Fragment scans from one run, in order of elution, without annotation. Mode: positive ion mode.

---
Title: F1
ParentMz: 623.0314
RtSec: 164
mass_to_charge: [289.941, 331.952, 393.970, 413.975, 415.969, 455.986, 475.991, 477.988, 540.005, 541.009, 558.017, 623.031]
height: [5, 8, 14, 15, 10, 19, 21, 35, 91, 10, 31, 100]

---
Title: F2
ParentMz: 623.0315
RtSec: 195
mass_to_charge: [331.953, 351.957, 393.970, 413.977, 415.972, 455.986, 457.981, 475.993, 477.987, 540.006, 541.010, 558.017, 559.020, 623.031]
height: [6, 6, 20, 12, 13, 18, 5, 15, 35, 95, 11, 32, 5, 100]

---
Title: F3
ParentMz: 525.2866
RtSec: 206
mass_to_charge: [70.064, 84.082, 120.082, 149.058, 185.164, 229.118, 247.133, 525.287]
height: [12, 8, 5, 5, 6, 6, 8, 100]

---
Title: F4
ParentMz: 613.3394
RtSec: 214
mass_to_charge: [215.124, 349.203, 434.232, 491.132, 613.340]
height: [6, 5, 5, 5, 100]

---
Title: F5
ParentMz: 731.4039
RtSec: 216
mass_to_charge: [101.070, 436.185, 456.209, 636.262, 731.406]
height: [6, 6, 5, 5, 100]

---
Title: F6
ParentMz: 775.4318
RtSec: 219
mass_to_charge: [157.080, 407.133, 474.254, 715.078, 775.435]
height: [7, 5, 6, 5, 100]

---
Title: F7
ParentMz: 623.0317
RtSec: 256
mass_to_charge: [291.937, 331.952, 351.957, 393.968, 395.970, 413.978, 415.973, 455.986, 475.992, 477.987, 540.006, 541.004, 558.018, 623.032]
height: [4, 6, 7, 18, 4, 10, 13, 19, 19, 29, 95, 6, 28, 100]

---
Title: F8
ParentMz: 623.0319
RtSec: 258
mass_to_charge: [269.936, 289.946, 331.950, 351.957, 353.958, 393.968, 413.978, 415.970, 455.986, 457.981, 466.235, 467.243, 475.992, 477.986, 540.005, 541.008, 558.018, 623.032]
height: [4, 4, 4, 5, 4, 15, 7, 14, 14, 5, 10, 4, 11, 26, 86, 9, 24, 100]

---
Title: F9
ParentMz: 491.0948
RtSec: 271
mass_to_charge: [233.071, 396.328, 397.325, 414.336, 415.338]
height: [3, 40, 9, 100, 18]

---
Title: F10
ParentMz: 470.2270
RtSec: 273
mass_to_charge: [123.043, 133.027, 147.042, 148.051, 149.023, 149.057, 150.030, 153.018, 163.024, 167.032, 180.103, 195.035, 201.054, 235.126, 241.049, 245.070, 257.042, 345.141, 346.142, 406.094]
height: [6, 8, 12, 7, 19, 5, 5, 36, 5, 6, 5, 11, 6, 4, 7, 6, 5, 100, 29, 5]

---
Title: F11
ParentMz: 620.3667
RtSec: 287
mass_to_charge: [89.057, 124.078, 133.084, 146.091, 177.111, 289.939, 291.941, 329.959, 331.952, 351.956, 353.952, 354.938, 373.962, 393.973, 395.966, 411.982, 413.971, 414.965, 415.970, 455.987, 457.982, 475.992, 477.986, 478.990, 540.006, 541.009, 558.015, 559.020]
height: [9, 9, 8, 4, 4, 9, 6, 6, 9, 10, 6, 4, 5, 20, 5, 4, 9, 4, 8, 13, 7, 21, 41, 10, 100, 18, 38, 10]

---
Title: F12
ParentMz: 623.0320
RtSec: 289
mass_to_charge: [289.941, 311.948, 331.952, 351.960, 353.954, 373.968, 393.967, 413.976, 415.969, 455.987, 475.992, 477.987, 478.983, 540.005, 541.005, 558.014, 623.031]
height: [4, 4, 7, 4, 4, 4, 13, 10, 9, 14, 18, 32, 6, 90, 10, 26, 100]

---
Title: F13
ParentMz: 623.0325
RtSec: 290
mass_to_charge: [269.936, 289.941, 331.951, 351.961, 393.972, 413.975, 415.974, 455.988, 457.981, 475.993, 477.990, 478.992, 540.007, 541.008, 558.013, 559.020, 623.032]
height: [5, 4, 6, 6, 15, 9, 11, 14, 4, 11, 38, 5, 83, 11, 31, 4, 100]

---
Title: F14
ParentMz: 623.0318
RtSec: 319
mass_to_charge: [290.932, 291.937, 331.953, 333.948, 351.961, 353.953, 393.969, 413.974, 415.973, 455.986, 457.984, 475.991, 477.990, 478.990, 540.006, 541.010, 558.015, 623.033]
height: [5, 4, 6, 5, 5, 5, 17, 6, 13, 21, 5, 17, 34, 5, 92, 11, 23, 100]

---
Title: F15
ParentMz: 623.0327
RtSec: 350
mass_to_charge: [289.939, 290.924, 331.953, 351.960, 353.953, 393.969, 395.966, 413.975, 415.971, 455.985, 457.985, 475.993, 477.987, 478.990, 540.006, 541.008, 558.016, 623.032]
height: [5, 4, 7, 5, 6, 18, 6, 6, 15, 17, 6, 19, 32, 5, 90, 12, 33, 100]

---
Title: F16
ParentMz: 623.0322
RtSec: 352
mass_to_charge: [269.937, 289.940, 331.955, 351.960, 353.955, 393.971, 395.963, 413.975, 415.971, 455.988, 457.987, 475.994, 477.988, 478.986, 540.006, 541.009, 558.017, 623.031]
height: [4, 4, 11, 5, 5, 20, 4, 9, 12, 16, 8, 17, 45, 4, 100, 12, 29, 99]

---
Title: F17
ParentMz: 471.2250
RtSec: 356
mass_to_charge: [80.947, 82.946, 84.045, 121.061, 137.054, 197.078, 413.263, 414.268, 429.230, 435.246, 436.252, 437.250, 447.245]
height: [6, 4, 5, 4, 4, 4, 20, 10, 7, 100, 35, 5, 5]

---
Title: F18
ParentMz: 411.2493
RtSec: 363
mass_to_charge: [121.061, 133.099, 139.007, 171.113, 411.250]
height: [3, 3, 3, 3, 100]

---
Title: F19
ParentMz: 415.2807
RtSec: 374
mass_to_charge: [81.067, 147.115, 149.140, 229.195, 261.183, 275.196, 357.276, 358.277, 413.235, 415.281]
height: [6, 6, 7, 5, 6, 5, 11, 10, 5, 100]

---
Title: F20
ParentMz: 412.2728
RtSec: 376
mass_to_charge: [54.986, 90.973, 119.085, 135.115, 137.056, 150.107, 209.151, 215.176, 251.174, 339.263, 357.280, 358.281, 395.300]
height: [20, 14, 12, 13, 11, 11, 13, 17, 13, 17, 100, 39, 19]

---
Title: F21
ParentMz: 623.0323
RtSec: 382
mass_to_charge: [269.939, 289.945, 309.950, 310.993, 331.953, 351.956, 352.945, 393.970, 413.975, 415.971, 455.989, 457.983, 475.994, 477.988, 540.006, 541.013, 558.016, 623.033]
height: [4, 7, 4, 4, 9, 6, 4, 16, 8, 10, 10, 5, 17, 28, 100, 13, 29, 91]

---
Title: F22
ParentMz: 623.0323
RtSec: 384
mass_to_charge: [289.942, 290.927, 331.951, 351.960, 393.969, 395.967, 413.976, 415.970, 455.989, 475.995, 477.991, 540.005, 541.010, 558.015, 623.031]
height: [5, 4, 8, 10, 19, 6, 9, 10, 12, 16, 36, 100, 11, 28, 92]

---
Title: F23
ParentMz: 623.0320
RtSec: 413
mass_to_charge: [331.950, 393.969, 395.959, 413.975, 415.972, 455.984, 457.982, 475.993, 477.989, 540.005, 541.008, 558.018, 623.031]
height: [5, 14, 5, 12, 11, 13, 6, 27, 38, 85, 9, 32, 100]

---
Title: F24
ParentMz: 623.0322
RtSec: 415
mass_to_charge: [289.943, 331.952, 353.954, 393.968, 413.976, 415.972, 455.990, 457.985, 475.993, 477.989, 540.004, 541.009, 558.016, 559.020, 623.030]
height: [10, 9, 4, 15, 11, 11, 12, 6, 17, 28, 96, 9, 23, 4, 100]

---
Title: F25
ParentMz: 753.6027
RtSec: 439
mass_to_charge: [95.084, 109.100, 123.117, 155.103, 163.147, 169.119, 177.162, 181.122, 195.137, 203.178, 205.157, 205.194, 209.147, 217.194, 235.169, 237.186, 249.184, 263.198, 275.204, 277.210, 323.272, 324.277, 341.285, 342.288, 359.294, 360.295, 361.292, 700.573]
height: [5, 3, 4, 3, 13, 5, 6, 4, 11, 3, 8, 3, 5, 3, 10, 4, 8, 5, 3, 3, 9, 5, 20, 5, 100, 27, 4, 4]

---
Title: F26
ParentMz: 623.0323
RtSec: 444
mass_to_charge: [168.001, 269.939, 287.940, 289.942, 311.945, 331.954, 351.960, 353.953, 391.976, 393.969, 411.973, 413.974, 415.972, 455.987, 475.992, 477.989, 478.983, 540.005, 541.006, 558.013, 623.032]
height: [4, 5, 5, 7, 5, 11, 5, 9, 5, 18, 4, 12, 16, 13, 18, 32, 4, 96, 11, 28, 100]

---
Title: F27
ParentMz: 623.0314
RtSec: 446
mass_to_charge: [226.949, 289.940, 291.940, 331.952, 351.959, 354.935, 371.969, 373.961, 393.973, 413.977, 415.971, 455.988, 457.982, 475.991, 477.986, 478.987, 540.007, 541.011, 558.018, 623.031]
height: [4, 7, 4, 5, 12, 4, 4, 4, 18, 14, 16, 19, 8, 13, 33, 6, 95, 16, 24, 100]

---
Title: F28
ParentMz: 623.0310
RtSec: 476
mass_to_charge: [125.991, 274.927, 289.942, 290.928, 291.935, 331.953, 349.961, 351.959, 353.954, 393.970, 395.969, 413.979, 415.971, 455.987, 457.983, 475.990, 477.986, 540.005, 541.011, 558.015, 623.031]
height: [6, 6, 5, 4, 5, 7, 5, 6, 5, 16, 4, 10, 15, 12, 4, 15, 33, 87, 12, 35, 100]

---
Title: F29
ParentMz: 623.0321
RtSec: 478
mass_to_charge: [125.991, 331.948, 351.958, 353.953, 393.969, 395.967, 413.974, 415.976, 455.988, 457.980, 475.993, 476.991, 477.988, 478.991, 540.006, 541.013, 558.013, 559.016, 623.031]
height: [5, 5, 10, 5, 12, 5, 13, 9, 12, 5, 20, 4, 28, 4, 85, 10, 30, 5, 100]

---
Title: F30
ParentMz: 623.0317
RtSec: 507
mass_to_charge: [197.077, 291.936, 325.213, 331.954, 353.954, 371.968, 393.968, 413.980, 415.971, 455.986, 457.980, 475.994, 477.989, 540.006, 541.010, 558.016, 623.031]
height: [5, 5, 5, 6, 5, 5, 14, 7, 8, 15, 5, 15, 28, 83, 11, 29, 100]

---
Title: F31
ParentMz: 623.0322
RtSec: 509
mass_to_charge: [267.941, 290.929, 292.919, 331.951, 349.165, 351.956, 393.971, 413.976, 415.972, 455.987, 457.988, 475.993, 477.985, 478.991, 540.004, 541.007, 558.012, 623.033]
height: [4, 4, 4, 4, 4, 6, 19, 10, 11, 9, 4, 18, 21, 4, 79, 7, 25, 100]

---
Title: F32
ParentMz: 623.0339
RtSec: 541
mass_to_charge: [123.043, 125.991, 251.123, 291.937, 292.923, 331.954, 332.932, 333.949, 351.963, 353.940, 372.952, 393.969, 413.981, 415.978, 455.987, 457.974, 475.991, 477.991, 478.991, 540.007, 541.008, 558.014, 559.021, 623.031]
height: [4, 9, 5, 6, 6, 10, 5, 5, 7, 5, 4, 13, 13, 13, 18, 6, 16, 42, 7, 98, 11, 33, 5, 100]

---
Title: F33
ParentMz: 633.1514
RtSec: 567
mass_to_charge: [90.976, 97.062, 123.037, 181.085, 206.893, 226.866, 235.104, 237.111, 297.132, 300.082, 311.144, 362.851, 430.098, 450.240, 629.460, 631.330, 633.151]
height: [4, 3, 2, 4, 2, 2, 2, 2, 2, 2, 2, 2, 2, 2, 2, 2, 100]

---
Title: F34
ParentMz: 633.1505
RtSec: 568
mass_to_charge: [90.976, 123.040, 137.056, 158.963, 179.062, 184.889, 209.068, 226.878, 226.950, 245.076, 253.144, 311.156, 542.458, 630.471, 631.496, 633.150]
height: [6, 11, 5, 5, 4, 4, 4, 4, 9, 4, 5, 5, 4, 4, 6, 100]

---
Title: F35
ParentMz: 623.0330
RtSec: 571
mass_to_charge: [125.991, 145.023, 158.962, 165.048, 212.913, 226.952, 237.096, 289.944, 311.949, 329.957, 331.953, 351.955, 352.807, 352.941, 353.958, 391.977, 393.971, 413.974, 415.974, 455.988, 457.987, 475.996, 477.989, 478.979, 540.007, 541.006, 558.013, 623.034]
height: [5, 5, 11, 5, 5, 7, 6, 9, 7, 8, 16, 11, 5, 8, 9, 7, 21, 17, 16, 13, 8, 25, 40, 7, 100, 10, 32, 91]

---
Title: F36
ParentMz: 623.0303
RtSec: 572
mass_to_charge: [121.062, 123.041, 193.081, 211.091, 221.110, 223.092, 292.920, 331.948, 333.948, 351.955, 353.960, 371.968, 373.966, 393.966, 413.980, 415.972, 455.988, 457.985, 475.992, 477.986, 478.994, 540.004, 541.005, 558.015, 623.028]
height: [4, 7, 5, 5, 6, 4, 4, 10, 7, 9, 4, 5, 7, 16, 5, 9, 10, 7, 13, 31, 4, 81, 9, 25, 100]

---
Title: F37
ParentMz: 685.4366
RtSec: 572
mass_to_charge: [97.067, 123.043, 137.057, 158.961, 177.086, 179.104, 181.079, 184.884, 193.080, 195.098, 197.077, 209.077, 216.921, 226.953, 237.106, 239.124, 241.104, 253.101, 280.890, 291.127, 311.142, 323.148, 324.145, 351.175, 405.351, 499.257, 527.389, 685.434]
height: [5, 9, 18, 5, 11, 7, 8, 6, 6, 8, 9, 7, 9, 13, 7, 8, 6, 7, 6, 5, 7, 7, 6, 7, 6, 5, 7, 100]

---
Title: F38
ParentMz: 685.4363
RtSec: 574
mass_to_charge: [123.040, 137.055, 181.083, 191.102, 193.083, 197.076, 207.099, 216.920, 226.948, 237.110, 267.122, 319.147, 319.178, 323.152, 342.864, 353.796, 365.119, 409.186, 683.431, 685.437]
height: [16, 6, 5, 4, 5, 5, 6, 12, 6, 10, 10, 4, 5, 4, 5, 4, 5, 5, 5, 100]

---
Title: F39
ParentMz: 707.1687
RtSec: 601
mass_to_charge: [137.056, 158.964, 197.082, 200.953, 226.949, 237.105, 249.101, 251.123, 253.105, 264.926, 295.105, 310.925, 325.162, 336.935, 337.158, 353.169, 359.171, 367.169, 369.187, 371.172, 404.910, 707.168]
height: [11, 6, 4, 8, 9, 7, 4, 5, 5, 5, 5, 4, 8, 6, 5, 5, 5, 4, 5, 4, 4, 100]

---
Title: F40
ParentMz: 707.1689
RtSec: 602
mass_to_charge: [82.944, 123.040, 139.073, 147.001, 158.967, 165.052, 181.084, 200.950, 211.093, 216.919, 225.071, 226.951, 251.116, 253.106, 279.153, 285.127, 307.152, 310.827, 336.933, 339.141, 367.173, 385.194, 421.233, 437.871, 607.401, 703.560, 707.171]
height: [3, 5, 4, 3, 3, 2, 3, 9, 3, 4, 3, 11, 2, 5, 3, 4, 3, 4, 4, 3, 4, 4, 3, 2, 3, 3, 100]

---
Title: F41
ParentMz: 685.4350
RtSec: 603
mass_to_charge: [83.059, 90.976, 123.041, 158.959, 174.992, 181.077, 193.080, 200.950, 216.922, 224.063, 226.950, 237.107, 251.117, 263.139, 269.133, 311.172, 339.177, 352.905, 353.151, 355.072, 377.201, 423.193, 479.230, 583.479, 627.539, 683.349, 683.548, 685.435]
height: [7, 6, 9, 12, 5, 6, 7, 8, 15, 5, 15, 10, 13, 5, 6, 6, 6, 6, 5, 5, 5, 10, 6, 5, 6, 9, 6, 100]

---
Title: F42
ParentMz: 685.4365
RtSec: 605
mass_to_charge: [103.011, 123.039, 137.056, 181.081, 184.883, 194.122, 200.948, 207.101, 209.076, 216.921, 223.093, 226.956, 235.127, 237.108, 243.935, 249.111, 251.128, 253.102, 279.117, 307.129, 323.146, 325.162, 352.187, 367.172, 682.369, 683.587, 683.647, 685.437]
height: [5, 12, 5, 10, 5, 5, 7, 8, 13, 14, 8, 13, 7, 10, 5, 5, 9, 5, 7, 5, 5, 6, 5, 6, 5, 6, 7, 100]

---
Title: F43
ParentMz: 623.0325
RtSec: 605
mass_to_charge: [90.976, 123.041, 132.986, 165.050, 168.003, 179.065, 184.887, 197.076, 209.084, 216.921, 221.117, 226.950, 235.126, 237.110, 269.933, 293.133, 307.184, 365.246, 393.966, 413.974, 455.984, 475.996, 477.989, 483.141, 540.007, 541.006, 558.016, 623.032]
height: [21, 8, 6, 8, 13, 9, 7, 11, 13, 7, 9, 14, 7, 9, 6, 7, 6, 6, 20, 19, 12, 19, 27, 6, 95, 11, 14, 100]

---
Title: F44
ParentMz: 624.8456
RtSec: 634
mass_to_charge: [90.976, 123.039, 216.923, 218.917, 221.110, 226.949, 307.150, 477.985, 540.004, 541.017, 558.010, 621.357, 622.028, 623.030]
height: [3, 3, 4, 4, 2, 7, 3, 5, 12, 3, 6, 3, 100, 17]

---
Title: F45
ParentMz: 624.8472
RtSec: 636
mass_to_charge: [123.041, 216.920, 226.950, 352.896, 362.922, 367.175, 622.030, 623.028]
height: [3, 3, 12, 4, 2, 2, 100, 16]

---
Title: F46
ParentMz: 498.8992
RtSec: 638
mass_to_charge: [90.975, 121.061, 123.039, 137.057, 158.963, 162.998, 181.083, 193.084, 195.094, 197.078, 205.045, 205.082, 210.081, 226.950, 227.954, 237.108, 249.111, 251.084, 253.103, 307.150, 309.165, 311.145, 321.167, 366.180, 496.217, 496.258, 497.233, 497.267]
height: [19, 15, 11, 17, 37, 5, 15, 9, 11, 10, 8, 5, 5, 100, 8, 12, 6, 5, 5, 5, 5, 11, 5, 5, 5, 10, 19, 18]

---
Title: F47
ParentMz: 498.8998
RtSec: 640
mass_to_charge: [90.976, 123.041, 137.055, 158.962, 179.065, 193.081, 195.098, 197.078, 207.096, 211.093, 223.090, 226.950, 237.108, 251.124, 252.874, 284.121, 308.150, 309.126, 309.167, 311.139, 320.862, 325.163, 335.186, 365.177, 367.170, 496.268, 497.230, 497.275]
height: [8, 21, 9, 50, 6, 10, 5, 8, 6, 6, 5, 100, 9, 9, 6, 5, 5, 5, 5, 5, 5, 6, 4, 5, 10, 5, 19, 10]

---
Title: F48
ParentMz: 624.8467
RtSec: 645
mass_to_charge: [90.976, 123.039, 132.985, 137.057, 158.963, 179.067, 181.082, 200.954, 205.087, 216.920, 218.916, 226.951, 237.107, 251.120, 253.105, 256.121, 265.100, 284.817, 295.113, 337.162, 351.179, 351.961, 393.969, 477.991, 540.006, 558.017, 622.029, 623.033]
height: [3, 4, 2, 3, 10, 3, 3, 3, 3, 5, 5, 9, 3, 2, 3, 2, 2, 3, 3, 3, 3, 3, 3, 5, 12, 6, 100, 16]

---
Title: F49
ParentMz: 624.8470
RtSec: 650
mass_to_charge: [216.920, 218.918, 226.949, 295.151, 352.896, 420.887, 622.028, 623.033, 623.301]
height: [5, 2, 13, 2, 3, 3, 100, 20, 2]

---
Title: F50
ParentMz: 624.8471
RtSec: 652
mass_to_charge: [90.975, 123.041, 158.963, 181.081, 197.078, 200.947, 216.920, 218.916, 226.948, 235.093, 237.108, 243.939, 289.943, 295.115, 295.150, 309.162, 337.165, 343.170, 353.952, 393.967, 455.981, 475.997, 477.981, 540.010, 558.017, 622.030, 623.033, 623.305]
height: [5, 8, 5, 4, 4, 4, 6, 9, 15, 3, 3, 3, 3, 3, 5, 3, 4, 3, 3, 6, 4, 9, 6, 21, 7, 100, 20, 3]

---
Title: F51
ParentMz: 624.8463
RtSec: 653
mass_to_charge: [123.043, 158.962, 161.016, 181.076, 200.952, 209.075, 216.920, 218.916, 221.113, 223.091, 226.950, 237.109, 293.135, 323.144, 355.134, 397.193, 455.990, 477.986, 540.001, 541.017, 558.005, 621.397, 622.029, 623.028]
height: [2, 3, 2, 2, 4, 3, 11, 2, 3, 2, 16, 2, 3, 2, 3, 2, 2, 5, 10, 3, 5, 3, 100, 17]

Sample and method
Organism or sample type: Homo sapiens
MS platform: maXis
Study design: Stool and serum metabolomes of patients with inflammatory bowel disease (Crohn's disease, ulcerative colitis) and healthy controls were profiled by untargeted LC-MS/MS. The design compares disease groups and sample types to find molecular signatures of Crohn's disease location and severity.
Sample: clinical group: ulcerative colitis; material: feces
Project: IBD 200 Human Fecal and Serum Samples 020520
